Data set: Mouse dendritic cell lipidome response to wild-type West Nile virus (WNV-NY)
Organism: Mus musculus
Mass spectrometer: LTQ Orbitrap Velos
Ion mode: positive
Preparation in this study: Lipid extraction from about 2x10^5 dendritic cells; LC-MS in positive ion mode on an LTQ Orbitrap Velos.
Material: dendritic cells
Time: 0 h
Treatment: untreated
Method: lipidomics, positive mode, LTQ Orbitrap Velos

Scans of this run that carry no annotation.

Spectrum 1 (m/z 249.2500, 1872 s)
strong (>30%): 249.252
medium (5-30%): 122.106 123.109 136.121 137.125 150.137 151.141 164.152 165.156 179.172
weak (<5%): 94.074 109.101 149.133 196.959

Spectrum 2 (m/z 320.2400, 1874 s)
strong (>30%): 264.085 302.322
medium (5-30%): 246.241 260.223 263.120 264.970 278.330 303.265
weak (<5%): 123.969 148.042 204.021 221.250 223.006 226.173

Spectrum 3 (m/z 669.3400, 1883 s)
strong (>30%): 369.186 613.275 669.338
medium (5-30%): 283.112 313.123 557.212
weak (<5%): 181.028 245.096 339.176 353.191 383.202 501.149

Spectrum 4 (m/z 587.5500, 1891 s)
strong (>30%): 306.075 445.823 446.517 531.410 569.570
medium (5-30%): 268.265 370.305 422.971 447.497 475.278 552.615 555.368 570.467 578.928

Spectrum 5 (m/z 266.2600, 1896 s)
strong (>30%): 247.247 248.274
medium (5-30%): 81.095 95.082 109.073 111.099 123.099 135.086 136.174 137.090 149.155 151.169 163.208
weak (<5%): 164.123

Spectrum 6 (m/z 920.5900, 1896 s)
strong (>30%): 638.332 639.355
medium (5-30%): 637.347
weak (<5%): 282.308 283.257 581.190 582.304 583.300 640.354

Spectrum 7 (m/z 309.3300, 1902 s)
strong (>30%): 282.324 291.233
medium (5-30%): 111.153 114.154 123.154 125.117 141.143 179.233 225.191 247.288 252.795 277.210 283.353 292.247

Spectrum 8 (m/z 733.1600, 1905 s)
strong (>30%): 183.995 592.418 604.242
medium (5-30%): 185.116 264.311 451.274 452.216 660.670 677.469 715.493
weak (<5%): 637.597 672.687 691.526 701.417

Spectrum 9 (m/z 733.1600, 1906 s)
strong (>30%): 184.072 592.581
medium (5-30%): 185.188 408.659 451.273 452.303 545.485 591.823 604.360 672.619 673.543 676.552 677.459 715.643

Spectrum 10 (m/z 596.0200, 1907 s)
strong (>30%): 263.239 282.282 283.266 314.238 314.738 348.208
medium (5-30%): 265.254 280.267 281.271 313.739 346.188 349.211 364.205 378.205

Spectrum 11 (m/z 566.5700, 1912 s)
strong (>30%): 283.324
medium (5-30%): 266.936 271.262 378.247 457.182 510.254
weak (<5%): 186.197 250.258 272.259 405.321 511.155 531.769 548.647 549.432

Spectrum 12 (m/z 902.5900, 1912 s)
strong (>30%): 603.756 621.428
medium (5-30%): 538.389 602.640 626.460 770.583 884.815 885.913
weak (<5%): 314.277 610.246

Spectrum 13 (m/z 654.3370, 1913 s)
strong (>30%): 373.179 581.250
medium (5-30%): 99.997 105.071 132.166 203.926 335.205 353.217 372.186 477.013 525.183 568.221

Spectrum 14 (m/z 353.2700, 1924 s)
strong (>30%): 88.123 109.124 151.116 281.326 317.375 335.353
medium (5-30%): 125.137 191.242 245.262 263.308 282.306 293.239 334.394 336.328

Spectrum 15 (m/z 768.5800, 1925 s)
strong (>30%): 375.176 431.239
medium (5-30%): 184.075 487.303 627.540
weak (<5%): 95.087 147.118 203.181 282.279 341.309 486.757 495.452 509.456 523.477

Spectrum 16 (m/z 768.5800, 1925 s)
strong (>30%): 487.283
medium (5-30%): 375.181 431.227 627.562
weak (<5%): 488.319 495.562 509.617 523.485

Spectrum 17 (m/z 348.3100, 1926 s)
strong (>30%): 110.974 127.936 220.867 229.155 317.666

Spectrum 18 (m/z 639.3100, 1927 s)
strong (>30%): 527.191 583.255
medium (5-30%): 338.030 393.091 394.093 395.095 526.188 582.250 639.317
weak (<5%): 337.026 339.030 433.158 470.126 471.128

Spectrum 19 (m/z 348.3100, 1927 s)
strong (>30%): 151.162 246.301 250.279 304.301 329.785 331.388
medium (5-30%): 89.064 133.135 170.176 282.170 284.355 286.242 291.165 332.786

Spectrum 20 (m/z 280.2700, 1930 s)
strong (>30%): 245.229 263.240 280.267
medium (5-30%): 95.087 109.102
weak (<5%): 114.093 123.118 128.108 142.124 149.134 151.150 163.150 165.166 179.181

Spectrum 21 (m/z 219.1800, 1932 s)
strong (>30%): 107.131 121.153 135.181 141.057 149.120 163.161
medium (5-30%): 123.108 137.125 145.122 201.172 203.215
weak (<5%): 121.837 124.032 191.211

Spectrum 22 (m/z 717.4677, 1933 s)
strong (>30%): 644.341 700.449
medium (5-30%): 191.130 482.270 532.265 576.592 661.465 699.443
weak (<5%): 217.207 219.186 410.239 436.401 588.414 659.340

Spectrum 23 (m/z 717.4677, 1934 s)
strong (>30%): 644.456 700.456
medium (5-30%): 191.179 532.347 576.600 588.345 699.324
weak (<5%): 217.237 219.171 311.301 410.241 482.232 508.353 659.461

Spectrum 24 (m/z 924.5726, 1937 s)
strong (>30%): 643.434
medium (5-30%): 414.313 506.375 580.379 605.753 616.482 687.359 701.401 783.666 831.215 868.710 883.792 887.298 906.558

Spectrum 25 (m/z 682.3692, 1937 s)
strong (>30%): 581.249 637.312
medium (5-30%): 264.272 525.185
weak (<5%): 127.992 132.141 200.223 252.269 282.929 393.089 497.237 513.340

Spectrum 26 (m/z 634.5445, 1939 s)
strong (>30%): 123.063 133.087 219.180 258.297 322.996 353.194 416.183 492.413 561.195 617.268
medium (5-30%): 165.828 275.211

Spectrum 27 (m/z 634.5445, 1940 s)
strong (>30%): 578.467 579.373 616.566 617.496
medium (5-30%): 353.202 416.369 492.539 493.447 523.274 547.300 561.633 575.923 599.240 618.557

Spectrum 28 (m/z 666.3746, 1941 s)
strong (>30%): 509.190 621.316
medium (5-30%): 215.145 223.054 271.208 279.117 335.180 433.158 453.127 565.253
weak (<5%): 147.118 213.166 377.095 397.063

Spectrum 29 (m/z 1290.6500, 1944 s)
strong (>30%): 652.622 653.588 669.336 670.304 874.474 968.605 1056.434 1172.037 1194.564 1229.985
medium (5-30%): 1094.859 1174.900 1270.329 1273.324

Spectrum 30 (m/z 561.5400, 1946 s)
strong (>30%): 239.148 263.239 501.485 543.577 544.555
medium (5-30%): 236.148 255.314 318.264 325.354 335.362 459.453 526.448 530.213 552.395

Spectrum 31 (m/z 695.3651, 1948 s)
strong (>30%): 489.282 506.469 597.503 622.443 637.440 639.476 660.512 677.658 687.200
medium (5-30%): 316.178 610.568 635.479 663.582 678.548

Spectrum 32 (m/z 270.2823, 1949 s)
strong (>30%): 158.143 252.290
medium (5-30%): 116.144 130.101 206.186 216.231 227.061 234.256 235.237 251.265
weak (<5%): 124.132 169.208 209.041 213.189

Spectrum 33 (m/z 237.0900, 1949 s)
strong (>30%): 116.969 195.038
medium (5-30%): 134.980 237.086
weak (<5%): 152.991 159.017

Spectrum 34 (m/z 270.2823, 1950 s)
strong (>30%): 253.260 270.282
medium (5-30%): 102.124 122.077 130.100 133.125 144.159 166.192 200.225 206.186 214.234 224.235 228.263 242.255

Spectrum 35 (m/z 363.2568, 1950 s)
strong (>30%): 149.025 345.320
medium (5-30%): 95.087 109.102 116.054 121.102 123.118 133.087 135.118 137.134 149.134 195.122 251.192 313.298

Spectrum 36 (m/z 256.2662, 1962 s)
strong (>30%): 88.084 116.125 238.272
medium (5-30%): 149.112 153.177 156.114 168.075 178.158 195.206 198.076 224.243 237.249 239.271 248.285

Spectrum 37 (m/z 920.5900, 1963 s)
strong (>30%): 638.404 639.450
medium (5-30%): 582.352 637.383 903.781
weak (<5%): 291.156 581.274 633.717 662.567 877.484 880.716 886.875 901.055 902.525

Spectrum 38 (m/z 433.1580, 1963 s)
strong (>30%): 433.158
medium (5-30%): 98.985 147.118 245.000 321.032 377.095
weak (<5%): 159.082 161.134 163.017 189.166 215.145 223.054 271.208 279.117

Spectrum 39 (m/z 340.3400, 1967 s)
strong (>30%): 95.086 96.013 97.102 103.849 123.118 186.024 234.878 322.288 322.309 324.992

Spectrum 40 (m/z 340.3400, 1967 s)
strong (>30%): 269.162 323.281
medium (5-30%): 268.314 322.382
weak (<5%): 200.116 249.292 250.147 256.208 281.247 283.844 285.150 287.248 305.350 324.317

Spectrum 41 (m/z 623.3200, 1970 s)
strong (>30%): 417.153 433.189 434.184 511.240 566.310 567.300
medium (5-30%): 272.274 336.193 337.169 377.119 378.134 435.166 509.293 510.236

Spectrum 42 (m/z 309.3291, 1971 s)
strong (>30%): 291.275
medium (5-30%): 95.123 109.141 111.145 151.157 179.192 193.227 221.222 225.201 246.272 253.320 273.302 274.293 292.331

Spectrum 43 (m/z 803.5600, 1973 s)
strong (>30%): 219.103 220.169 730.422 786.560 803.563
medium (5-30%): 203.180 221.150 233.121 283.139 284.285 291.125 328.944 772.570 785.745

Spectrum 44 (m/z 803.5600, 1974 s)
strong (>30%): 219.124 220.146 786.496
medium (5-30%): 221.116 283.304 407.346 502.996 532.024 554.100 561.200 673.557 730.513 766.133 785.174

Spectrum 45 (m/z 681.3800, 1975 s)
strong (>30%): 622.502 663.626 673.042
medium (5-30%): 355.118 381.239 399.174 533.520 621.468 623.411 645.663 646.434 650.740 654.769 664.562

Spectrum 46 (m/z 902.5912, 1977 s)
strong (>30%): 603.736 621.464 623.177 885.881
medium (5-30%): 415.201 544.952 550.314 602.797 620.506 696.599 846.443 866.316 875.024 884.790

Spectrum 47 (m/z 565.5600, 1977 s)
strong (>30%): 282.253 283.263 284.234 509.237
medium (5-30%): 335.173
weak (<5%): 247.255 248.199 266.275 267.251 271.218 279.091 285.271 453.223 547.480

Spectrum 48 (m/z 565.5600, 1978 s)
strong (>30%): 282.259 283.298 284.283 509.204
medium (5-30%): 271.213 335.207
weak (<5%): 241.162 248.312 266.206 267.313 453.167 510.234 529.309 547.541

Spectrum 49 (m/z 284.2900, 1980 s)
strong (>30%): 249.225 267.253
medium (5-30%): 248.234 266.254
weak (<5%): 111.098 139.141 150.166 151.180 152.183 163.165 166.200 199.239 200.171 247.253

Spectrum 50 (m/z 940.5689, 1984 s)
strong (>30%): 420.450 481.452 541.396 555.381 593.788 653.443 659.490 662.516 677.356 783.632 799.829 810.646 856.263 923.273

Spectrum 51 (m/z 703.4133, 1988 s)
strong (>30%): 184.075
medium (5-30%): 191.145 245.096 311.297 401.213 402.216 403.219
weak (<5%): 133.087 135.081 189.033 241.066 242.069 246.100 247.100

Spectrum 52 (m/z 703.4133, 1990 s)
strong (>30%): 184.082 630.411 686.416
medium (5-30%): 191.166 311.235 401.185 402.270 403.191 544.273 574.261 647.430 685.451 695.106
weak (<5%): 283.276

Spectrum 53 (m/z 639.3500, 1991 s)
strong (>30%): 583.254
medium (5-30%): 394.093 395.095 526.188 527.191 582.251
weak (<5%): 331.134 337.026 338.031 339.033 387.196 393.090 433.158 471.127

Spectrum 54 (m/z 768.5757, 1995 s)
strong (>30%): 375.176 431.239
medium (5-30%): 184.075 311.297 319.112 341.309 487.301 627.540
weak (<5%): 95.087 133.087 147.118 495.446 523.478 716.227

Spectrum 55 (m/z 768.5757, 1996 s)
strong (>30%): 487.353
medium (5-30%): 375.217 431.252 486.696 627.602
weak (<5%): 487.962 495.581 509.622 523.570 628.502

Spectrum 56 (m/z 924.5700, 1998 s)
strong (>30%): 643.381
medium (5-30%): 429.476 474.480 507.246 587.330 604.290 661.387 706.712 762.433 868.649 880.553 897.186 906.451 907.417

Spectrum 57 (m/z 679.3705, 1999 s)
strong (>30%): 177.037 184.124 398.297 623.486 661.507 662.454
medium (5-30%): 178.075 428.106 505.369 571.207 591.659 621.428 622.796 665.613

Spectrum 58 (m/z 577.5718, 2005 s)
strong (>30%): 296.371 559.628 560.555
medium (5-30%): 282.327 295.684 297.058 313.327 437.235 521.500 541.438 542.399 555.351 561.377 569.315

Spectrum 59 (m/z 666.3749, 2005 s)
strong (>30%): 509.190 621.316
medium (5-30%): 271.208 279.117 335.180 453.127 565.254
weak (<5%): 215.145 223.054 311.298 433.158

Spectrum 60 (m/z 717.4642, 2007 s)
strong (>30%): 700.475
medium (5-30%): 191.148 311.335 532.380 644.375 699.317
weak (<5%): 410.203 576.680 588.350 645.273 659.502 661.453 695.146 701.383

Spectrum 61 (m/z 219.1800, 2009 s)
strong (>30%): 219.176
medium (5-30%): 141.002
weak (<5%): 95.050 105.046 121.103 135.118 203.145

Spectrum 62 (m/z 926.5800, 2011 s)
strong (>30%): 283.346 415.434 552.276 559.284 644.445 645.684 806.626 841.697 843.975 863.688 887.869 895.723 908.519 909.583

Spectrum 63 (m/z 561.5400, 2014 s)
strong (>30%): 280.348 282.239 457.476 526.668 543.667 544.581
medium (5-30%): 263.309 264.266 458.542 501.556 503.362 505.376 529.480 531.358

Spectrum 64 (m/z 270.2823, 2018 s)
strong (>30%): 158.177 252.068 253.054
medium (5-30%): 149.172 172.171 197.073 210.218 213.093 214.245 215.222 216.211 228.147 238.227 262.211

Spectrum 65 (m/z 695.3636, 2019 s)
strong (>30%): 414.347 524.331 621.489 622.479 637.475 639.384 677.520 679.864 686.287
medium (5-30%): 533.332 551.563 653.491 657.192 687.063

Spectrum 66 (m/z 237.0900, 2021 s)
strong (>30%): 116.969 195.038
medium (5-30%): 134.980 237.086
weak (<5%): 152.991 159.017

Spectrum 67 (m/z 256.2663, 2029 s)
strong (>30%): 88.071 116.118 238.210 239.212
medium (5-30%): 83.082 97.104 100.127 136.071 164.182 181.085 199.166 200.172 212.090 237.155

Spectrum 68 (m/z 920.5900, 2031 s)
strong (>30%): 903.682
medium (5-30%): 313.352 357.433 637.419 638.392 639.501 679.593 859.786
weak (<5%): 265.164 353.292 397.295 815.686 902.302 904.436

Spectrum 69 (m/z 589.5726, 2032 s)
strong (>30%): 308.318 449.471 571.489 572.451
medium (5-30%): 282.350 291.334 320.343 321.182 334.365 399.344 413.420 533.269 545.382 573.376

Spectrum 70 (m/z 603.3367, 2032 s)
strong (>30%): 166.024 219.176 229.005 321.213 384.193 435.173
medium (5-30%): 183.043 220.180 241.158 322.216 339.223 379.110 385.195
weak (<5%): 340.228

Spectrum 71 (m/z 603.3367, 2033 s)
strong (>30%): 435.154 545.244
medium (5-30%): 321.218 384.274
weak (<5%): 165.970 322.292 385.295 433.087 436.134 543.215 546.332 547.380 585.520

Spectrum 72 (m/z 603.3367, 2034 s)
strong (>30%): 435.155 545.234
medium (5-30%): 321.208
weak (<5%): 166.028 320.322 322.288 384.263 385.168 433.191 436.182 543.413 547.373 585.571

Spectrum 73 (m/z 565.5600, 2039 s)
strong (>30%): 223.054 271.209 279.118 509.190
medium (5-30%): 120.984 153.101 159.082 188.055 213.938 215.145 253.891 335.180 377.097 453.125

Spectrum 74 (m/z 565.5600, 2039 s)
strong (>30%): 509.224
medium (5-30%): 271.190 279.098 282.314 283.314 284.283 335.154 453.151
weak (<5%): 185.197 215.165 241.254 377.199 510.288 548.428

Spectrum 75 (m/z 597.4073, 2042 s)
strong (>30%): 170.156 219.177 339.304 367.336
medium (5-30%): 198.187
weak (<5%): 214.181 242.214 331.135 428.392

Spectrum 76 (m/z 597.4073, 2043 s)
strong (>30%): 219.135 339.311 367.356
medium (5-30%): 579.486 580.351
weak (<5%): 170.120 198.220 203.097 219.827 368.226 428.515 524.398 541.409

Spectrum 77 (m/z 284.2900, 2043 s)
strong (>30%): 248.258 249.290 266.283 267.284
medium (5-30%): 247.299
weak (<5%): 111.127 138.119 170.217 171.215 178.209 192.185 199.255 227.255 265.315

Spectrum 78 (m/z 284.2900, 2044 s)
strong (>30%): 248.242 249.220 266.265 267.251
medium (5-30%): 185.217 230.281 247.310
weak (<5%): 114.154 164.174 192.170 199.198 213.261 229.287 265.240

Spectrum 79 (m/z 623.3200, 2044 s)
strong (>30%): 623.323
medium (5-30%): 433.158 434.161 435.164
weak (<5%): 147.118 148.121 189.166 190.169 245.000 295.112 296.115 321.031 377.095 378.098

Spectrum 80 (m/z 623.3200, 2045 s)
strong (>30%): 417.198 433.189 434.181 511.252 566.362 567.292
medium (5-30%): 271.216 335.210 336.225 337.199 378.079 435.215 454.256 510.265

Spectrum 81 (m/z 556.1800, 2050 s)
strong (>30%): 500.266 511.433 538.559 539.522
medium (5-30%): 257.084 277.112 297.254 350.342 410.373 460.545 484.407 496.412 535.117 547.619

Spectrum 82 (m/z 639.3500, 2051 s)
strong (>30%): 583.255
medium (5-30%): 394.094 395.095 526.189 527.192 582.251
weak (<5%): 331.134 337.026 338.030 387.197 393.091 433.159 471.129 525.182

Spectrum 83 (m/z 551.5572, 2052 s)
strong (>30%): 270.290 282.284
medium (5-30%): 495.339 533.513
weak (<5%): 265.327 283.236 295.343 309.050 379.215 422.457 479.552 519.588 534.462 542.879

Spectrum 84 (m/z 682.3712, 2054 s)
strong (>30%): 525.184 581.248
medium (5-30%): 337.026 353.190 393.089 619.297 637.309
weak (<5%): 147.118 147.848 264.271 283.266 297.126 469.124 554.280

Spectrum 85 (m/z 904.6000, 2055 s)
strong (>30%): 289.185 394.275 579.615 611.518 621.224 623.635 652.546 681.541 717.686 763.510 813.877 845.068 859.552 886.821

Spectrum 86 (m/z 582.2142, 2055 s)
strong (>30%): 526.188
medium (5-30%): 337.026 338.030 393.090 394.093 469.122 470.125 525.185
weak (<5%): 147.119 148.122 239.049 240.053 295.109 296.113

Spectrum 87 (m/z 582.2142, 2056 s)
strong (>30%): 371.076 526.209
medium (5-30%): 519.180 525.275
weak (<5%): 223.055 355.141 371.789 445.294 527.073 537.366 564.511 565.468

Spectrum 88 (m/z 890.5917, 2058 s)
strong (>30%): 621.437
medium (5-30%): 872.431 873.521
weak (<5%): 458.351 570.529 591.558 609.454 619.656 791.526 805.330 832.564 854.882 855.754 860.811

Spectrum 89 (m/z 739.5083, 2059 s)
strong (>30%): 219.106 521.366
medium (5-30%): 303.119 388.252 721.509
weak (<5%): 170.016 203.089 503.409 522.400 548.365 549.332 683.466

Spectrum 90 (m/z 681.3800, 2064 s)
strong (>30%): 622.381 623.574 636.360 663.526 673.015
medium (5-30%): 195.102 311.300 312.227 367.328 398.977 416.897 463.353 621.319 651.389

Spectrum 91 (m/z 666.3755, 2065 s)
strong (>30%): 509.190 621.317
medium (5-30%): 271.208 279.117 335.180 453.128 565.254
weak (<5%): 213.166 215.145 223.054 241.198 243.177 311.298 433.158
